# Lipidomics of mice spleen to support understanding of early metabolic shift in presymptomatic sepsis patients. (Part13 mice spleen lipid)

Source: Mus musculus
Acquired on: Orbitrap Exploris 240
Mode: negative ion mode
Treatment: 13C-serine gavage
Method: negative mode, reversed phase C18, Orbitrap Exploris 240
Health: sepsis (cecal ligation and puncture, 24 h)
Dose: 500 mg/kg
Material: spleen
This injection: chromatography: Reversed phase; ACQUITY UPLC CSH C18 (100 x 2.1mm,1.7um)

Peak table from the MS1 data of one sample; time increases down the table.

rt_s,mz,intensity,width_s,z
173,812.035,1.9e5,7,-
174,769.995,8.0e5,6,1
174,794.030,7.2e5,8,-
174,757.025,6.5e5,7,1
174,749.043,5.8e5,8,1
174,793.110,4.8e5,6,-
174,1333.205,1.8e5,6,-
174,788.055,1.5e5,6,-
174,322.887,9.7e4,8,-
175,796.029,6.1e5,6,1
175,775.104,5.5e5,7,1
175,741.135,4.0e5,6,1
175,680.158,3.8e5,4,-
175,684.154,3.0e5,3,-
175,299.044,2.7e5,5,-
175,710.078,2.0e5,5,-
175,795.108,1.9e5,7,-
175,232.764,1.5e5,37,-
175,779.029,1.4e5,6,-
175,770.038,1.3e5,6,-
175,240.059,7.3e5,4,1
175,241.056,5.9e5,4,-
175,298.046,4.4e5,5,-
175,635.151,4.3e5,5,1
175,770.129,4.3e5,5,1
175,804.059,4.2e5,6,1
175,739.082,3.4e5,3,1
175,203.074,3.3e5,6,-
175,225.025,2.9e5,4,-
175,690.138,2.5e5,5,1
175,201.071,2.2e5,5,-
175,709.078,2.2e5,5,-
175,733.023,2.1e5,7,-
175,433.103,1.9e5,4,-
175,783.038,1.9e5,6,-
175,752.081,1.8e5,7,-
175,755.038,1.7e5,5,-
175,699.049,1.7e5,5,-
175,227.493,1.7e5,5,-
175,1270.230,1.6e5,5,1
175,769.050,1.6e5,6,-
175,638.833,1.4e5,9,-
175,586.820,1.4e5,7,-
175,716.156,1.1e5,6,-
176,795.032,5.0e5,8,-
176,699.124,4.4e5,6,1
176,224.028,4.0e5,4,-
176,672.149,2.2e5,6,-
176,701.047,2.1e5,5,-
176,793.001,1.5e5,6,-
177,769.128,4.8e5,6,-
177,697.127,3.5e5,7,1
177,794.110,2.2e5,7,-
177,689.138,1.8e5,5,-
177,742.052,3.6e5,8,-
177,767.153,2.3e5,6,-
177,822.064,2.1e5,6,1
177,731.118,1.7e5,6,-
177,780.030,1.7e5,7,-
177,813.034,1.5e5,2,-
177,814.033,1.3e5,3,-
177,739.174,1.3e5,3,-
177,456.862,1.2e5,8,-
178,740.012,5.8e5,7,-
179,767.053,2.6e5,8,-
179,341.049,1.6e5,4,-
179,991.419,2.6e5,3,1
179,494.104,1.6e5,4,-
179,711.071,1.1e5,4,-
180,522.136,3.1e5,4,1
180,492.107,1.5e5,3,-
180,954.282,1.5e5,6,1
180,655.068,1.1e5,5,1
180,935.357,1.0e5,5,-
180,936.358,1.0e5,6,1
181,473.270,7.7e5,5,1
181,502.223,5.8e5,4,1
181,445.275,3.3e5,4,-
181,486.159,3.1e5,5,1
181,505.172,3.0e5,5,1
181,480.170,1.7e5,5,1
181,457.297,1.7e5,5,1
181,570.211,1.7e5,3,1
181,633.076,1.0e5,4,1
181,523.252,9.7e4,3,-
181,393.277,1.6e5,3,-
181,631.078,1.2e5,5,-
182,421.226,3.1e5,4,1
182,374.132,2.9e5,5,1
182,467.189,2.2e5,5,1
182,505.051,1.6e5,4,-
182,255.233,1.2e5,5,-
182,231.932,1.2e5,16,-
183,355.158,4.2e5,5,1
183,384.161,3.4e5,6,1
183,641.107,2.8e5,4,-
183,426.103,2.2e5,5,1
183,594.395,1.7e5,3,1
183,643.106,1.3e5,4,-
183,417.207,1.2e5,4,-
